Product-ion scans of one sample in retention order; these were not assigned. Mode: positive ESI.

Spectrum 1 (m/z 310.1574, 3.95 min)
m/z: 166.0790, 201.1713, 219.0591, 260.2820, 262.1301, 283.1006, 292.3359, 301.0489
RelativeIntensity: 3, 11, 10, 16, 2, 5, 3, 100

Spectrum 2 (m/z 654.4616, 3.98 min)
m/z: 192.0470, 237.0710, 253.0853, 268.9629, 278.7184, 280.0287, 283.7475, 337.3724, 356.0908, 360.7988, 365.0652, 371.0795, 376.0793, 405.3052, 412.0120, 437.0666, 454.5103, 459.0639, 472.0905, 519.9165, 521.2372, 522.4188, 525.2568, 536.2968, 537.3278, 552.9880, 554.3469, 578.1398, 591.4609, 592.4908, 606.1599, 607.5885, 618.2326, 619.1765, 624.6902, 636.3690
RelativeIntensity: 33, 14, 8, 20, 13, 15, 8, 8, 19, 9, 11, 9, 10, 21, 29, 13, 10, 17, 11, 11, 34, 11, 25, 21, 100, 25, 41, 14, 46, 11, 13, 11, 11, 41, 9, 65

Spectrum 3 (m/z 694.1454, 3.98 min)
m/z: 314.8425, 338.2061, 358.1299, 366.1244, 373.9721, 384.1624, 420.0882, 425.2698, 443.0856, 445.2510, 453.1133, 460.7847, 471.1348, 489.0895, 511.8835, 512.9236, 520.2156, 560.4471, 561.0865, 571.5035, 572.1511, 584.1078, 585.2391, 589.0226, 589.9218, 606.8670, 608.2220, 617.3109, 649.3953, 675.1370, 675.8314, 676.7786, 685.4417
RelativeIntensity: 22, 5, 13, 17, 7, 11, 24, 29, 43, 4, 21, 42, 95, 16, 13, 10, 14, 5, 16, 17, 9, 27, 7, 100, 12, 50, 12, 8, 21, 12, 6, 29, 6

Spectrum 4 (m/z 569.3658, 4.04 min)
m/z: 166.9333, 201.1544, 267.1498, 287.2295, 302.9619, 323.2469, 351.0829, 369.2956, 380.8909, 385.2178, 395.2716, 419.9678, 423.2549, 451.4858, 467.1860, 469.4936
RelativeIntensity: 3, 9, 18, 2, 2, 3, 8, 25, 2, 100, 2, 1, 2, 2, 9, 1

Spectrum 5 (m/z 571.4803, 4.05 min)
m/z: 165.1835, 183.0472, 185.0647, 187.1754, 201.0159, 240.9721, 253.0939, 267.1240, 268.3025, 285.1587, 301.0923, 303.3408, 305.0448, 309.1177, 352.2809, 367.3314, 370.0445, 371.2540, 385.2283, 386.2494, 387.3061, 389.3346, 399.8774, 401.4249, 422.2426, 453.1769, 456.2245, 467.2171, 468.1277, 469.4633, 482.1923, 487.0043, 495.2996, 527.3275, 552.4610, 553.4933
RelativeIntensity: 5, 2, 7, 25, 8, 2, 19, 43, 5, 19, 2, 8, 7, 3, 3, 2, 8, 100, 100, 41, 6, 7, 8, 15, 5, 23, 3, 37, 21, 2, 2, 2, 5, 3, 9, 27

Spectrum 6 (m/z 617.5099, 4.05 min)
m/z: 198.9683, 199.8456, 200.8921, 219.2392, 258.0508, 301.1638, 386.1726, 399.4162, 401.1199, 417.0719, 442.4794, 447.1786, 449.3700, 481.8853, 483.9655, 497.7402, 500.2985, 501.2346, 517.3195, 599.3565, 601.3748, 607.8184
RelativeIntensity: 4, 6, 5, 4, 4, 4, 13, 9, 14, 14, 8, 5, 2, 7, 7, 4, 5, 4, 7, 100, 2, 5

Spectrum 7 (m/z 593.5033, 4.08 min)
m/z: 250.2523, 265.1618, 276.1059, 278.3497, 287.1856, 289.1713, 290.2881, 293.3099, 294.3620, 307.1816, 311.1240, 347.3724, 354.7144, 361.2725, 364.3859, 375.2920, 393.1534, 394.4328, 402.4043, 406.8492, 408.3587, 430.4802, 432.5304, 447.7558, 449.1281, 450.6644, 460.3802, 476.5647, 477.4328, 493.4344, 494.4836, 509.0301, 565.2404, 574.9770, 575.7169, 576.3801
RelativeIntensity: 3, 2, 6, 3, 5, 9, 3, 100, 2, 32, 6, 3, 7, 5, 6, 9, 43, 6, 3, 15, 2, 3, 6, 13, 7, 5, 2, 8, 4, 81, 7, 3, 2, 7, 4, 3

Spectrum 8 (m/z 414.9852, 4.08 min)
m/z: 137.0638, 191.2030, 219.0094, 243.2424, 261.0702, 278.9796, 300.2139, 327.2062, 377.9863
RelativeIntensity: 50, 2, 2, 8, 34, 100, 5, 1, 3

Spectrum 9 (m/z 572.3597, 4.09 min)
m/z: 168.1063, 169.0875, 170.9895, 184.9990, 187.0661, 201.0808, 203.1141, 220.1707, 252.8869, 253.9587, 267.2211, 271.1632, 283.1754, 285.2540, 289.0637, 305.1621, 306.3820, 319.1722, 325.7761, 353.2030, 371.1667, 372.1948, 385.0578, 389.2280, 395.0764, 412.3145, 453.1577, 456.1032, 467.1599, 469.1436, 483.4844, 553.2291, 554.4483, 563.0980
RelativeIntensity: 4, 3, 1, 1, 7, 13, 2, 2, 25, 3, 21, 4, 3, 3, 2, 5, 3, 2, 2, 4, 100, 17, 25, 2, 2, 4, 9, 4, 7, 2, 1, 8, 3, 2

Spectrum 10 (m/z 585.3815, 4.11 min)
m/z: 165.1050, 168.0052, 183.0577, 185.0685, 200.9897, 203.1929, 267.0529, 283.2626, 285.1259, 303.2208, 319.0452, 367.3267, 385.2839, 401.1078, 403.2659, 467.1850, 482.8152, 483.4911, 576.2896
RelativeIntensity: 2, 3, 1, 8, 35, 4, 38, 11, 9, 2, 1, 8, 81, 100, 1, 6, 2, 4, 3

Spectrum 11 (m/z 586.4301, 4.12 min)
m/z: 168.0630, 183.1160, 185.1152, 194.9999, 201.1426, 202.2270, 267.1818, 268.1187, 283.2008, 284.2186, 285.1515, 303.3694, 367.2462, 368.4063, 385.1880, 386.2481, 401.1429, 402.0957, 404.2961, 420.3044, 467.2770, 468.1167, 483.3813, 484.2408, 568.2012, 577.5035
RelativeIntensity: 4, 2, 4, 1, 35, 3, 37, 3, 8, 2, 1, 3, 4, 2, 100, 15, 84, 19, 2, 2, 2, 3, 5, 3, 2, 1

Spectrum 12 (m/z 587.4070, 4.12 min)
m/z: 165.9374, 168.1394, 187.1722, 201.0874, 202.1279, 212.1949, 218.7980, 224.2459, 267.0196, 268.1297, 269.1938, 283.0781, 284.0164, 287.1445, 301.2883, 304.1011, 367.3214, 368.1348, 369.2397, 371.3304, 383.2422, 385.1498, 386.3454, 387.2314, 401.1943, 402.1733, 418.3178, 419.2365, 453.9822, 456.4610, 469.1057, 483.0797, 498.1530, 516.6797, 568.2962, 569.4479
RelativeIntensity: 2, 1, 15, 51, 7, 2, 2, 2, 7, 3, 5, 13, 6, 7, 1, 2, 2, 1, 2, 4, 1, 6, 26, 100, 76, 19, 2, 1, 1, 1, 5, 2, 1, 1, 1, 2

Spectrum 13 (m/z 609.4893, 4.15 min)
m/z: 191.8419, 195.0802, 206.1509, 223.0692, 241.2517, 292.2393, 306.0789, 308.6902, 309.3257, 310.0676, 323.2333, 340.3109, 365.9050, 381.7899, 392.2758, 409.2975, 410.3565, 423.3367, 424.4201, 427.2557, 492.4344, 493.0817, 506.2362, 508.7231, 509.3975, 510.6192, 523.2620, 524.1721, 526.5023, 549.9509, 565.5600, 576.4092, 590.4113, 591.5632, 592.3207, 600.4012
RelativeIntensity: 5, 6, 7, 18, 8, 23, 10, 9, 30, 8, 41, 5, 6, 5, 21, 100, 15, 54, 10, 11, 8, 4, 4, 23, 73, 6, 12, 5, 6, 4, 9, 5, 5, 7, 4, 7

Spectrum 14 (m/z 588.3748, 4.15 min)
m/z: 169.1148, 183.1700, 187.1665, 201.1018, 219.0683, 269.1234, 283.1578, 287.0206, 301.0732, 305.1429, 319.2271, 325.3061, 341.1945, 369.3646, 387.1250, 388.2062, 401.1311, 402.2091, 405.0283, 419.4969, 427.3406, 450.7075, 469.1538, 470.1174, 487.2452, 515.3413, 569.3613
RelativeIntensity: 1, 1, 24, 39, 1, 5, 11, 3, 8, 4, 2, 2, 2, 1, 100, 12, 67, 11, 1, 1, 1, 2, 4, 3, 2, 1, 5

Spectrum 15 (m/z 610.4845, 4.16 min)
m/z: 206.0777, 209.2486, 223.1060, 234.1231, 236.8960, 262.2521, 293.2354, 295.2132, 306.3669, 308.2527, 309.2305, 310.1978, 311.1909, 323.2756, 324.1683, 341.2158, 392.4824, 393.2223, 406.1763, 409.1965, 410.1505, 423.2292, 424.2474, 425.4589, 441.2692, 492.3411, 508.1467, 509.3602, 510.3691, 524.2324, 537.2150, 566.2299, 576.3936, 592.5045, 593.3870, 600.7960
RelativeIntensity: 12, 18, 33, 7, 12, 13, 18, 15, 25, 9, 33, 33, 11, 70, 26, 31, 31, 47, 14, 93, 88, 100, 86, 11, 7, 31, 11, 73, 91, 7, 7, 7, 16, 25, 21, 11

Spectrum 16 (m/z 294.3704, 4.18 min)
m/z: 100.0341, 140.0174, 152.1080, 154.0094, 164.9602, 187.0206, 187.8553, 193.9688, 201.0321, 202.1390, 252.8128, 269.1771, 283.1454
RelativeIntensity: 3, 3, 2, 5, 6, 35, 1, 2, 100, 2, 3, 1, 3

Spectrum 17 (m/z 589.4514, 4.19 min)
m/z: 187.1317, 188.0854, 198.0206, 201.0771, 202.0710, 203.0255, 211.0644, 271.0713, 282.7930, 283.9160, 284.9978, 286.8737, 299.0121, 301.2703, 302.2021, 306.2300, 320.2140, 343.1434, 353.3917, 363.8403, 385.4675, 387.2778, 388.2328, 389.1682, 401.1709, 402.2342, 403.1880, 407.3031, 420.4271, 471.0574, 473.8219, 476.3111, 488.7552, 514.3347, 571.2280
RelativeIntensity: 40, 38, 6, 54, 66, 10, 4, 12, 30, 49, 12, 5, 2, 18, 7, 3, 2, 5, 5, 10, 5, 96, 94, 100, 50, 50, 80, 4, 3, 10, 2, 3, 3, 4, 31

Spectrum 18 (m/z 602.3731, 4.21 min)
m/z: 201.0577, 202.1727, 283.1603, 319.1378, 401.1506, 402.1913, 483.2008
RelativeIntensity: 23, 2, 5, 4, 100, 19, 3

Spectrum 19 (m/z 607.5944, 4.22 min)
m/z: 193.9058, 289.1845, 290.2499, 307.3157, 308.3834, 309.3587, 325.3595, 374.3779, 378.3401, 390.1848, 392.3980, 407.2632, 408.2726, 425.3617, 463.4353, 464.3039, 490.4230, 491.3937, 507.3224, 508.4600, 509.5084, 563.6349, 572.5516, 588.0507, 589.3878, 590.3635, 591.4875
RelativeIntensity: 2, 4, 11, 100, 8, 3, 4, 1, 2, 6, 3, 41, 4, 2, 8, 1, 12, 3, 74, 22, 2, 10, 2, 1, 11, 4, 3

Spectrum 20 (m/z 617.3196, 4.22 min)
m/z: 201.0989, 301.1401, 316.2251, 316.9232, 366.0327, 399.2512, 419.2520, 469.4202, 501.1848, 502.0650, 536.4641, 571.3768, 584.0436, 584.7728, 598.4012, 599.6370
RelativeIntensity: 7, 3, 11, 2, 2, 25, 63, 2, 100, 5, 1, 5, 25, 2, 2, 4

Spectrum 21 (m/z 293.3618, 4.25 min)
m/z: 83.9229, 99.8770, 111.9259, 119.9762, 154.0389, 165.1999, 166.1738, 168.0806, 182.9512, 185.1002, 192.9379, 201.0445, 202.0155, 219.1501, 267.1251, 275.1506, 283.1004, 283.9846, 285.0402, 285.8138
RelativeIntensity: 2, 3, 1, 1, 6, 5, 2, 3, 2, 7, 8, 100, 4, 2, 13, 2, 2, 5, 9, 1

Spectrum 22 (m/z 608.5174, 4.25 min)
m/z: 193.8216, 250.2674, 289.2118, 290.3619, 308.3275, 309.3117, 321.3370, 325.3659, 335.3042, 349.3398, 350.2211, 389.3374, 390.4005, 405.2902, 407.3174, 408.3171, 423.7607, 425.3661, 463.5506, 490.4186, 491.3033, 507.3972, 508.3964, 509.5744, 519.7839, 535.4719, 563.5979, 589.4086, 590.4785, 591.4247
RelativeIntensity: 2, 2, 3, 16, 13, 6, 2, 2, 2, 1, 2, 3, 9, 2, 43, 10, 2, 4, 14, 5, 3, 100, 27, 1, 2, 2, 14, 5, 6, 6

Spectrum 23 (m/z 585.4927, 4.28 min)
m/z: 168.1493, 183.0495, 184.9915, 201.1110, 267.1391, 283.2366, 285.0453, 303.2880, 319.3432, 339.3547, 349.2811, 367.3872, 385.2634, 387.3107, 401.2797, 403.1212, 467.1553, 485.1812, 567.2958
RelativeIntensity: 2, 1, 5, 7, 34, 4, 8, 5, 2, 1, 1, 6, 100, 2, 4, 4, 8, 3, 11

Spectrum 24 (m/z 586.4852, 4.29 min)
m/z: 168.0432, 183.0999, 185.1192, 201.0581, 203.1581, 267.0717, 268.1855, 283.2192, 284.9663, 285.9661, 301.2626, 303.0869, 319.3103, 367.3417, 383.3829, 385.1997, 386.1921, 401.2100, 403.2841, 404.2823, 449.4125, 467.2343, 468.2369, 469.3846, 485.3171, 567.4396, 568.4183
RelativeIntensity: 2, 2, 5, 7, 1, 42, 7, 2, 8, 3, 1, 2, 4, 4, 2, 100, 32, 4, 4, 2, 1, 10, 2, 1, 3, 8, 5

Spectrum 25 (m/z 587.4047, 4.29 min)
m/z: 183.1769, 201.0057, 267.0700, 268.1858, 269.1792, 283.0893, 285.1781, 286.2603, 287.1721, 303.3781, 319.2519, 323.3682, 341.3951, 367.6609, 369.4156, 385.1126, 386.2040, 387.1116, 388.4330, 395.9700, 400.0065, 401.2244, 403.2576, 404.1727, 405.1805, 467.1537, 467.8503, 468.4529, 469.1348, 470.2302, 486.4834, 503.3597, 550.4590, 551.2618, 568.3752, 569.2736
RelativeIntensity: 3, 22, 41, 21, 4, 13, 5, 6, 4, 3, 7, 2, 2, 2, 4, 45, 100, 49, 2, 1, 3, 30, 1, 6, 4, 6, 7, 10, 5, 3, 5, 3, 1, 22, 22, 22

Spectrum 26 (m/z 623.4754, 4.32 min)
m/z: 206.2442, 223.1280, 225.1819, 241.1906, 280.2380, 296.3175, 306.1599, 323.2520, 362.3633, 377.4661, 378.3160, 388.0452, 406.2870, 423.2418, 424.1745, 441.3684, 451.5096, 489.8242, 506.2660, 507.1056, 523.3950, 550.4622, 561.3963, 579.4628, 588.4193, 606.3878
RelativeIntensity: 2, 11, 2, 10, 2, 6, 15, 78, 5, 4, 2, 1, 11, 77, 5, 4, 3, 4, 18, 2, 100, 2, 3, 16, 4, 7

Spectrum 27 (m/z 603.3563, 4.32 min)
m/z: 201.1108, 202.1246, 283.2175, 284.2226, 285.2628, 301.0992, 302.2393, 319.3878, 341.9644, 356.2469, 367.2117, 384.3383, 401.1869, 402.1544, 403.2247, 419.0777, 420.1815, 483.2186, 484.2889, 502.2927, 584.2478
RelativeIntensity: 26, 16, 10, 9, 1, 3, 3, 3, 1, 3, 1, 2, 53, 100, 15, 4, 2, 3, 4, 1, 4

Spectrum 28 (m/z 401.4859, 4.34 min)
m/z: 137.1274, 138.1179, 154.0535, 166.1356, 168.0725, 183.2044, 201.1080, 201.8285, 210.8702, 282.8925, 301.2159, 337.2773
RelativeIntensity: 10, 2, 7, 12, 3, 5, 100, 3, 4, 9, 6, 2

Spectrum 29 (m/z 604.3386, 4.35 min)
m/z: 183.0038, 184.0799, 201.2133, 202.1684, 203.1423, 228.9490, 282.9166, 283.9349, 284.9858, 302.2613, 303.1766, 303.8180, 320.3213, 322.3147, 331.3919, 354.3535, 383.0505, 384.1932, 401.7532, 402.4910, 403.2061, 404.2651, 419.2791, 420.0528, 483.0983, 531.5956, 557.0900
RelativeIntensity: 6, 6, 24, 23, 17, 3, 2, 10, 5, 13, 5, 2, 3, 3, 2, 2, 3, 4, 42, 100, 100, 24, 3, 2, 4, 2, 3

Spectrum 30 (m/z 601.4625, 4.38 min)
m/z: 183.1230, 201.0654, 219.1090, 236.9137, 264.8203, 267.1230, 283.1523, 301.1985, 319.2816, 365.9048, 383.3669, 401.1137, 411.0813, 419.1945, 483.2654, 583.2250
RelativeIntensity: 3, 25, 2, 1, 2, 1, 15, 6, 6, 1, 2, 100, 1, 3, 6, 4

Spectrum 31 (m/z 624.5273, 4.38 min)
m/z: 180.0465, 206.0539, 206.8681, 223.1792, 224.0034, 279.1712, 306.2905, 307.3372, 323.3115, 324.2029, 325.0343, 347.2809, 377.1012, 378.3483, 406.3873, 407.4524, 408.3850, 423.3244, 424.3151, 425.3978, 440.9827, 452.4457, 479.6822, 501.5444, 505.3110, 506.4359, 507.2999, 523.4544, 524.4289, 525.7701, 579.5104, 589.5689, 591.0306, 605.5250, 606.2141
RelativeIntensity: 2, 3, 8, 17, 2, 13, 21, 18, 64, 19, 11, 2, 18, 17, 35, 19, 15, 100, 52, 2, 25, 3, 2, 12, 3, 12, 7, 30, 54, 5, 16, 3, 2, 1, 16

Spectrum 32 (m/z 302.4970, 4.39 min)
m/z: 99.9101, 102.0393, 119.9403, 138.1353, 153.8049, 165.0880, 166.1263, 167.8373, 169.1850, 184.0488, 187.7981, 201.0215, 202.1043, 203.2032, 283.0356, 284.2087, 285.0734
RelativeIntensity: 5, 4, 1, 7, 1, 6, 5, 1, 3, 2, 2, 100, 52, 5, 4, 4, 3

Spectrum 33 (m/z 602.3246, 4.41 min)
m/z: 183.1558, 201.0531, 202.2074, 219.0099, 283.0988, 301.1176, 319.1520, 339.3489, 372.2206, 383.3210, 384.2231, 401.1499, 402.2682, 419.1373, 483.2592, 501.3167, 583.4496
RelativeIntensity: 1, 30, 2, 3, 7, 5, 3, 2, 1, 3, 1, 100, 21, 4, 4, 2, 7

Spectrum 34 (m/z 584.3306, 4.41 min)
m/z: 166.1144, 301.2775, 323.8062, 383.8192, 385.0660, 385.9820, 401.3246, 467.0781, 468.0541, 471.2982, 501.1949, 512.5694, 550.2946
RelativeIntensity: 3, 24, 10, 11, 14, 5, 7, 7, 7, 8, 100, 15, 3

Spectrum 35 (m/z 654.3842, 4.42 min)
m/z: 197.0457, 211.0450, 242.0392, 312.1338, 337.1565, 339.2003, 363.9182, 373.0972, 377.2662, 385.0856, 419.2168, 426.3787, 434.2799, 438.5311, 439.2962, 441.0965, 475.5056, 477.3896, 506.0303, 507.2476, 520.4260, 526.1813, 536.1086, 537.2993, 538.3638, 553.2121, 554.3367, 581.3192, 591.0818, 600.3276, 606.2459, 610.5574, 619.1973, 624.0744, 636.1477, 636.9013
RelativeIntensity: 9, 21, 9, 18, 9, 15, 9, 11, 11, 9, 16, 16, 8, 30, 29, 11, 9, 9, 9, 16, 11, 18, 10, 100, 9, 15, 57, 14, 40, 11, 10, 10, 35, 11, 61, 22

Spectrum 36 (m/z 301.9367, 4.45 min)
m/z: 165.1240, 166.2023, 168.9914, 183.1899, 201.0489, 202.0942, 210.8521, 227.0042, 283.1072
RelativeIntensity: 3, 1, 2, 2, 100, 13, 1, 1, 6

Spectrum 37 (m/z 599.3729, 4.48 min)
m/z: 200.9848, 283.1156, 301.0095, 316.1982, 352.8553, 366.0396, 399.2102, 401.1804, 483.2090, 566.0224, 566.6265
RelativeIntensity: 4, 4, 1, 17, 2, 2, 50, 84, 100, 50, 2

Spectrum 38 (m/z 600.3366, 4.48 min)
m/z: 201.0840, 283.2307, 316.0911, 317.2975, 366.1274, 399.2131, 401.1210, 402.1981, 483.0884, 484.0931, 566.0503, 567.0645
RelativeIntensity: 6, 5, 19, 2, 3, 57, 80, 2, 100, 1, 50, 3

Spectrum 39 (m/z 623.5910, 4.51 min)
m/z: 177.9419, 206.1021, 223.1153, 240.0959, 279.3046, 280.2301, 306.0854, 307.2444, 323.2251, 324.3292, 340.3108, 361.2968, 378.0926, 385.4534, 389.2709, 405.1965, 406.2297, 407.1665, 423.2616, 424.4355, 478.4942, 479.6516, 491.1086, 495.3641, 506.3105, 507.1896, 523.3842, 524.4524, 535.2829, 546.2214, 550.2231, 561.3894, 576.4249, 579.3723, 605.3815, 606.3104
RelativeIntensity: 3, 4, 16, 3, 21, 2, 7, 5, 59, 8, 3, 2, 8, 2, 2, 14, 29, 3, 100, 13, 10, 8, 2, 3, 13, 3, 49, 24, 9, 8, 2, 2, 7, 2, 7, 12

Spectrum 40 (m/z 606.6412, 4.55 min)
m/z: 305.0356, 306.2041, 307.1507, 324.0933, 332.2136, 405.2607, 406.3436, 407.2349, 423.4502, 440.9210, 446.1769, 502.1298, 505.5100, 507.0566, 523.2399, 561.4611, 575.9339, 578.5026, 589.5561, 597.2709
RelativeIntensity: 5, 3, 9, 11, 9, 100, 21, 7, 7, 4, 4, 17, 20, 5, 5, 4, 6, 5, 4, 5

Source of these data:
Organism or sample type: Streptomyces sp.
Instrument: LCQ Fleet
Study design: Streptomyces sp. ID38640 was cultured and analysed by LC-MS to profile its secondary metabolites, including pseudouridimycin, lydicamycin, ectoine, nocardamine and ulleungdin. Samples include cell extracts and supernatant at two time points.
Strain: ID38640
Medium: M8
Time: 72 h
Study: Streptomyces sp. ID38640 with associated metabolites
